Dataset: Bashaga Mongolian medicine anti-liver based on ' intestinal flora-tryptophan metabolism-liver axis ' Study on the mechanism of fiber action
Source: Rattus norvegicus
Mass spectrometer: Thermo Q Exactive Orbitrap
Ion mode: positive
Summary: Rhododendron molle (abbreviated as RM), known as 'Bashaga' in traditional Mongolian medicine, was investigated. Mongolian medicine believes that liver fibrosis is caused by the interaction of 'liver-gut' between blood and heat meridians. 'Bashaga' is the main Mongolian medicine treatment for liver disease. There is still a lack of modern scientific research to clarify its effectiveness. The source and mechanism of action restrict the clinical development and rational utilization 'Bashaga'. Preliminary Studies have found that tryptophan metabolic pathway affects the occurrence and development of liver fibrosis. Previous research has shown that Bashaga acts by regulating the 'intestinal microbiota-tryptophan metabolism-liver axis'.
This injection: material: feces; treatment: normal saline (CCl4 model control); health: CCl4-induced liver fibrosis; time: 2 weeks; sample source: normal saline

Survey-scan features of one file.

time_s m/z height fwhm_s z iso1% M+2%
330 155.9874 1.0e5 26 - - -
330 170.0965 1.0e5 35 - - -
333 226.1227 1.1e6 9 - - -
333 351.3371 8.7e5 7 - - -
333 156.1205 8.0e5 83 - - -
333 415.3206 5.4e5 28 - - -
333 470.3322 3.7e5 13 - - -
333 388.3058 3.2e5 17 - - -
333 172.1697 2.5e5 13 - - -
333 333.2058 2.0e5 11 - - -
333 349.2373 1.1e5 13 - - -
333 237.1849 1.1e5 28 - - -
335 284.3312 1.6e6 15 1 19 -
335 337.2354 9.5e5 11 - - -
335 396.3109 7.9e5 7 - - -
335 397.1624 7.7e5 9 - - -
335 337.2525 7.2e5 11 1 31 36
335 137.0599 4.5e5 11 - - -
335 415.2117 4.4e5 11 - - -
335 469.3318 3.7e5 17 - - -
335 316.3210 3.0e5 15 - - -
335 199.9756 3.0e5 17 - - -
335 112.5201 2.7e5 22 - - -
335 390.2724 2.7e5 9 - - -
335 163.0755 2.6e5 11 - - -
335 486.2300 2.4e5 11 - - -
335 383.3297 2.0e5 24 - - -
335 513.3194 1.5e5 17 - - -
337 356.2795 9.8e5 9 - - -
337 315.2532 8.5e5 9 - - -
337 199.9881 8.1e5 216 - - -
337 577.3190 3.7e5 13 - - -
337 487.3417 3.7e5 17 1 34 -
337 437.3052 3.0e5 24 - - -
337 261.2214 2.8e5 9 - - -
337 329.2476 2.2e5 9 - - -
337 142.9868 1.1e5 37 - - -
339 403.2957 1.7e6 9 1 23 -
339 572.3643 1.3e6 13 1 24 -
339 382.2437 1.3e6 11 - - -
339 385.2374 1.1e6 7 - - -
339 369.2613 1.1e6 15 1 21 -
339 339.2684 1.0e6 15 - - -
339 299.2582 8.2e5 9 - - -
339 582.3427 6.0e5 11 - - -
339 332.3160 6.0e5 9 - - -
339 443.3158 5.0e5 13 - - -
339 263.2371 4.4e5 9 - - -
339 437.3413 4.1e5 15 - - -
339 329.2687 3.8e5 15 - - -
339 642.3695 3.8e5 22 - - -
339 335.2196 3.8e5 17 - - -
339 293.2476 3.6e5 20 - - -
339 281.2477 3.6e5 9 - - -
339 307.2633 3.3e5 9 - - -
339 243.2109 3.1e5 11 - - -
339 387.1993 3.1e5 13 - - -
339 248.1490 2.5e5 28 - - -
339 555.3376 2.0e5 9 - - -
339 531.3298 1.8e5 24 - - -
339 647.3247 1.7e5 17 - - -
339 179.1433 1.3e5 33 - - -
339 130.1541 1.2e5 33 - - -
339 123.1171 1.2e5 50 - - -
339 181.9779 1.1e5 54 - - -
339 325.2737 1.1e5 13 - - -
339 324.2018 1.1e5 15 - - -
339 422.2752 1.1e5 22 - - -
341 484.2756 1.7e6 11 - - -
341 311.2581 1.0e6 15 1 18 -
341 317.2477 9.3e5 11 - - -
341 407.3311 5.1e5 11 - - -
341 489.2310 5.0e5 9 - - -
341 277.1435 3.6e5 13 - - -
341 284.2948 3.4e5 11 - - -
341 347.2794 2.7e5 15 - - -
341 285.2424 2.6e5 17 - - -
341 272.2949 2.4e5 13 - - -
341 177.0549 1.2e5 17 - - -
341 153.0548 1.1e5 35 - - -
341 387.2893 1.0e5 15 - - -
343 441.3729 1.1e6 11 1 32 -
343 441.3369 7.7e5 13 1 27 -
343 293.1748 2.8e5 9 - - -
343 181.0860 1.7e5 20 - - -
343 311.6984 1.5e5 9 - - -
343 219.1380 1.5e5 20 - - -
343 265.1798 1.4e5 13 - - -
343 231.1747 1.0e5 13 - - -
346 439.3209 1.9e6 9 1 32 -
346 375.2896 1.7e6 11 1 23 -
346 443.3523 1.3e6 11 1 31 -
346 330.3002 9.6e5 9 - - -
346 716.3693 6.2e5 11 - - -
346 359.2854 5.3e5 15 - - -
346 333.1673 4.9e5 9 - - -
346 255.1228 4.3e5 9 - - -
346 410.2173 3.9e5 9 - - -
346 237.1122 3.7e5 9 - - -
346 209.1174 3.7e5 9 - - -
346 721.3245 2.7e5 11 1 44 -
346 245.1537 2.5e5 11 - - -
346 377.3202 2.4e5 7 - - -
346 554.2810 2.4e5 15 - - -
346 393.3149 1.6e5 26 - - -
346 337.1986 1.1e5 9 - - -
348 256.2999 1.0e6 11 - - -
348 122.5474 9.6e5 216 - - -
348 441.2251 1.8e5 9 - - -
348 426.4054 1.6e5 11 - - -
348 123.0491 1.5e5 37 - - -
348 130.1642 1.3e5 41 - - -
348 329.0052 1.3e5 13 - - -
348 327.0085 1.3e5 9 - - -
348 144.1748 1.2e5 15 - - -
348 139.0755 1.1e5 78 - - -
350 647.5090 8.5e5 7 1 44 -
350 453.3364 8.0e5 11 - - -
350 371.2581 4.9e5 11 - - -
350 401.2324 4.9e5 11 - - -
350 335.2580 4.3e5 15 - - -
350 464.3197 4.1e5 11 - - -
350 669.4914 3.8e5 7 - - -
350 104.0308 1.4e5 89 - - -
350 125.9644 1.2e5 70 - - -
350 127.0505 1.0e5 39 - - -
352 343.2633 7.7e5 9 - - -
352 289.1798 4.5e5 11 - - -
352 459.3472 3.6e5 11 1 31 -
352 307.2268 2.8e5 11 - - -
352 351.2531 1.4e5 15 - - -
352 270.2792 1.3e5 11 - - -
354 773.4933 9.9e5 6 - - -
354 486.2303 7.7e5 9 - - -
354 255.1270 4.2e5 6 - - -
354 487.3417 3.9e5 9 - - -
354 247.1406 2.7e5 9 - - -
354 809.4132 1.4e5 20 - - -
356 337.2525 1.1e6 11 - - -
356 427.3210 5.5e5 13 1 32 -
356 488.2307 4.4e5 9 - - -
356 266.2843 3.5e5 11 - - -
356 327.2683 2.8e5 20 - - -
356 145.1013 2.5e5 11 - - -
356 201.1639 2.4e5 13 - - -
356 409.3103 1.9e5 39 - - -
356 139.1119 1.1e5 50 - - -
356 169.0497 1.0e5 67 - - -
359 409.3429 1.7e6 7 1 31 -
359 616.4266 5.7e5 11 - - -
359 582.3427 5.3e5 7 - - -
359 381.3151 3.8e5 11 - - -
359 205.1589 3.8e5 11 - - -
359 233.1900 3.8e5 9 - - -
359 207.1745 3.7e5 9 - - -
359 427.3556 3.4e5 15 - - -
359 407.3021 3.2e5 13 - - -
359 215.1795 3.1e5 11 - - -
359 370.2952 3.1e5 11 - - -
359 245.1900 2.6e5 9 - - -
359 414.2154 2.1e5 11 - - -
359 573.3177 1.9e5 24 - - -
359 517.3504 1.8e5 30 - - -
359 273.2213 1.6e5 11 - - -
361 421.3179 1.3e6 13 1 27 -
361 323.2218 1.2e6 7 - - -
361 316.3211 1.0e6 7 - - -
361 358.2951 1.0e6 9 1 24 -
361 299.2581 9.9e5 9 - - -
361 446.2539 9.1e5 7 - - -
361 119.0858 7.9e5 11 - - -
361 575.4894 7.1e5 13 1 37 -
361 533.2933 6.7e5 7 - - -
361 505.4114 4.6e5 13 - - -
361 162.0551 4.4e5 15 - - -
361 200.2277 3.9e5 11 - - -
361 389.3162 3.8e5 7 - - -
361 208.0605 3.4e5 9 - - -
361 305.2108 2.8e5 7 - - -
361 484.2750 2.6e5 9 - - -
361 112.5200 2.5e5 13 - - -
361 661.4051 2.4e5 9 - - -
361 154.0051 2.4e5 15 - - -
361 457.2547 1.9e5 11 - - -
361 580.3265 1.7e5 7 - - -
361 439.2844 1.5e5 24 - - -
361 180.0447 1.4e5 37 - - -
361 412.2543 1.4e5 41 - - -
361 461.3260 1.4e5 13 - - -
361 339.2894 1.2e5 13 - - -
361 423.2893 1.1e5 24 - - -
363 432.2381 1.4e6 9 - - -
363 279.2320 8.4e5 17 1 29 -
363 337.2349 5.4e5 9 - - -
363 323.2580 2.8e5 11 - - -
363 518.3248 1.9e5 15 - - -
363 181.1225 1.3e5 28 - - -
365 389.2688 1.9e6 9 - - -
365 330.3366 1.1e6 9 - - -
365 473.3630 9.0e5 11 1 35 -
365 469.3316 7.2e5 9 1 34 -
365 584.4308 3.8e5 11 - - -
365 144.0657 3.3e5 11 - - -
365 451.3210 2.8e5 11 - - -
365 499.3395 1.8e5 20 - - -
370 448.3248 1.0e6 22 1 43 -
370 390.3214 7.6e5 13 - - -
370 630.4056 6.6e5 20 1 27 -
370 295.1906 5.5e5 9 - - -
370 112.5200 3.1e5 11 - - -
370 301.2375 2.5e5 9 - - -
370 598.3062 2.1e5 11 - - -
370 417.3362 1.5e5 11 - - -
370 251.2006 1.3e5 15 - - -
370 403.2477 1.1e5 13 - - -
372 497.3627 8.9e5 7 - - -
372 297.2425 7.6e5 17 1 25 -
372 102.5360 4.2e5 135 - - -
372 515.3729 2.7e5 11 - - -
372 219.1380 2.5e5 13 - - -
372 203.9713 1.8e5 74 - - -
372 635.3609 1.7e5 13 - - -
372 170.9809 1.5e5 30 - - -
372 515.2765 1.3e5 20 - - -
372 137.9876 1.3e5 28 - - -
372 302.3055 1.2e5 7 - - -
372 142.9838 1.2e5 46 - - -
372 160.9838 1.2e5 33 - - -
374 455.3521 2.0e6 17 1 33 -
374 251.1643 1.3e6 7 - - -
374 367.2997 1.2e6 7 1 29 -
374 407.3310 1.2e6 15 1 28 -
374 461.3633 1.1e6 7 - - -
374 286.3105 1.1e6 11 1 22 -
374 437.3417 9.2e5 13 1 39 -
374 424.3424 7.4e5 9 - - -
374 235.1330 6.9e5 11 - - -
374 547.2722 5.9e5 9 - - -
374 405.3114 4.5e5 9 - - -
374 445.2779 4.1e5 9 - - -
374 281.2952 2.5e5 11 - - -
374 231.1745 2.2e5 22 - - -
374 225.1485 2.0e5 11 - - -
374 217.1589 1.2e5 13 - - -
374 157.9886 1.1e5 72 - - -
376 452.2773 1.4e6 15 1 25 -
376 612.3228 7.9e5 15 1 24 -
376 774.4117 7.5e5 11 1 38 -
376 247.1695 6.0e5 11 - - -
376 233.1538 5.9e5 11 - - -
376 105.0340 5.4e5 9 - - -
376 327.2530 4.2e5 13 - - -
376 367.2459 4.1e5 17 - - -
376 779.3668 4.1e5 11 1 46 -
376 187.1484 3.8e5 11 - - -
376 173.1328 3.5e5 13 - - -
376 700.4111 3.5e5 13 - - -
376 395.3310 3.3e5 22 1 40 -
376 377.3203 2.9e5 13 - - -
376 617.2781 2.9e5 11 - - -
376 148.1334 2.9e5 15 - - -
376 201.1639 2.6e5 13 - - -
376 231.1382 2.3e5 11 - - -
376 207.1382 1.6e5 15 - - -
376 181.0650 1.5e5 17 - - -
376 200.2246 1.4e5 41 - - -
376 387.2532 1.4e5 6 - - -
376 495.3086 1.4e5 20 - - -
376 205.1226 1.4e5 13 - - -
376 226.0122 1.2e5 52 - - -
376 114.1281 1.2e5 33 - - -
376 487.3054 1.1e5 15 - - -
376 341.2476 1.1e5 15 - - -
376 144.1385 1.1e5 39 - - -
376 174.9569 1.0e5 43 - - -
376 317.2107 1.0e5 17 - - -
378 177.1640 1.2e6 13 1 14 -
378 314.3054 1.0e6 11 1 19 -
378 413.3416 7.1e5 15 - - -
378 473.3265 5.2e5 11 1 40 -
378 401.3418 3.4e5 15 - - -
378 151.0354 2.2e5 39 - - -
378 102.1282 1.5e5 33 - - -
378 319.6846 1.1e5 11 - - -
378 132.1021 1.1e5 17 - - -
378 485.3254 1.0e5 30 - - -
380 426.3449 1.9e6 17 - - -
380 300.2898 6.9e5 11 1 26 -
380 311.6984 5.3e5 13 2 25 -
380 463.3421 3.0e5 9 - - -
380 320.6849 2.4e5 13 - - -
380 319.2266 1.5e5 11 - - -
380 261.1852 1.0e5 11 - - -
383 385.3425 9.9e5 9 - - -
383 230.0636 7.0e5 9 - - -
383 358.3318 6.2e5 7 - - -
383 249.1850 3.9e5 11 - - -
383 631.3589 3.8e5 20 1 40 -
383 494.3245 3.3e5 15 1 26 -
383 468.2597 3.3e5 11 - - -
383 517.3506 3.2e5 39 1 32 -
383 514.3178 3.1e5 9 - - -
383 356.3525 2.9e5 7 - - -
383 411.2894 2.1e5 11 - - -
383 586.3591 2.0e5 22 - - -
383 862.5007 1.7e5 17 - - -
383 201.2339 1.5e5 30 - - -
383 360.7292 1.4e5 33 - - -
383 110.0237 1.1e5 17 - - -
383 599.3935 1.1e5 9 - - -
383 473.2887 1.1e5 9 - - -
383 296.2302 1.0e5 24 - - -
383 133.0332 1.0e5 37 - - -
385 328.3211 4.2e5 11 - - -
385 132.1660 1.0e5 35 - - -
387 124.0872 1.7e6 13 - - -
387 109.5158 1.3e5 15 - - -
389 478.2932 1.9e6 9 1 24 -
389 445.3682 1.2e6 9 1 34 -
389 462.2593 1.1e6 9 1 19 -
389 251.1280 9.8e5 9 - - -
389 422.2659 6.3e5 11 1 33 -
389 219.1745 6.2e5 17 - - -
389 299.2583 5.8e5 11 1 22 -
389 397.2566 3.6e5 9 - - -
389 674.4685 2.7e5 13 - - -
389 268.1154 2.4e5 11 - - -
389 265.1800 2.3e5 22 - - -
389 260.1291 2.2e5 7 - - -
389 337.2739 2.0e5 15 - - -
389 331.7085 1.2e5 17 - - -
391 437.1937 1.0e6 13 1 28 -
391 325.2376 9.5e5 9 - - -
391 277.1800 3.8e5 13 - - -
391 307.2270 2.8e5 17 - - -
391 132.0353 2.5e5 59 - - -
391 261.2215 2.2e5 13 - - -
391 515.2970 1.5e5 13 - - -
391 437.3052 1.5e5 13 - - -
391 282.9106 1.3e5 28 - - -
391 227.9830 1.1e5 17 - - -
391 243.0024 1.1e5 76 - - -
393 260.0742 1.7e6 9 - - -
393 421.3466 1.5e6 13 1 34 -
393 353.2688 1.3e6 11 - - -
393 393.2615 6.5e5 9 - - -
393 551.3596 3.6e5 11 - - -
393 427.2078 3.4e5 11 - - -
393 300.3263 2.4e5 9 - - -
393 456.3191 2.2e5 13 - - -
393 296.1445 1.4e5 17 - - -
393 497.3243 1.3e5 20 - - -
393 327.2681 1.1e5 15 - - -
393 181.9780 1.1e5 13 - - -
393 719.4472 1.1e5 35 - - -
393 139.1119 1.0e5 15 - - -
396 309.2060 7.4e5 15 - - -
396 400.3422 4.5e5 9 - - -
396 427.2847 1.2e5 13 - - -
398 544.3401 1.3e6 9 1 34 -
398 415.1884 7.1e5 9 - - -
398 431.3159 4.2e5 13 - - -
398 449.2880 1.6e5 20 - - -
398 291.2321 1.6e5 35 - - -
398 758.4526 1.6e5 11 - - -
400 459.3471 1.8e6 9 1 25 -
400 582.3427 1.8e6 11 1 41 -
400 415.3206 1.7e6 11 1 22 -
400 257.1537 1.2e6 11 - - -
400 177.1639 1.1e6 11 - - -
400 170.0966 8.2e5 9 - - -
400 395.3311 8.0e5 9 - - -
400 688.4476 6.3e5 13 1 39 -
400 665.4604 5.7e5 13 - - -
400 173.1327 4.5e5 15 - - -
400 591.3345 4.3e5 11 - - -
400 398.2412 4.1e5 13 - - -
400 453.3362 4.0e5 11 - - -
400 316.3207 3.5e5 11 - - -
400 330.3365 3.5e5 6 - - -
400 656.3480 3.4e5 11 - - -
400 397.3461 3.3e5 15 - - -
400 289.2161 3.2e5 22 - - -
400 577.2333 3.1e5 9 - - -
400 236.1727 2.9e5 15 - - -
400 189.1275 2.5e5 17 - - -
400 302.1857 2.5e5 20 - - -
400 573.3174 2.3e5 35 - - -
400 433.3309 2.2e5 13 - - -
400 519.3302 1.9e5 13 - - -
400 140.9856 1.2e5 57 - - -
400 424.3654 1.0e5 35 - - -
400 321.2424 1.0e5 24 - - -
402 189.1639 1.9e6 9 - - -
402 195.1382 1.7e6 9 - - -
402 229.1952 1.6e6 9 - - -
402 175.1483 1.5e6 9 1 12 -
402 247.1694 1.5e6 9 - - -
402 221.1537 1.4e6 9 - - -
402 161.1326 1.2e6 9 - - -
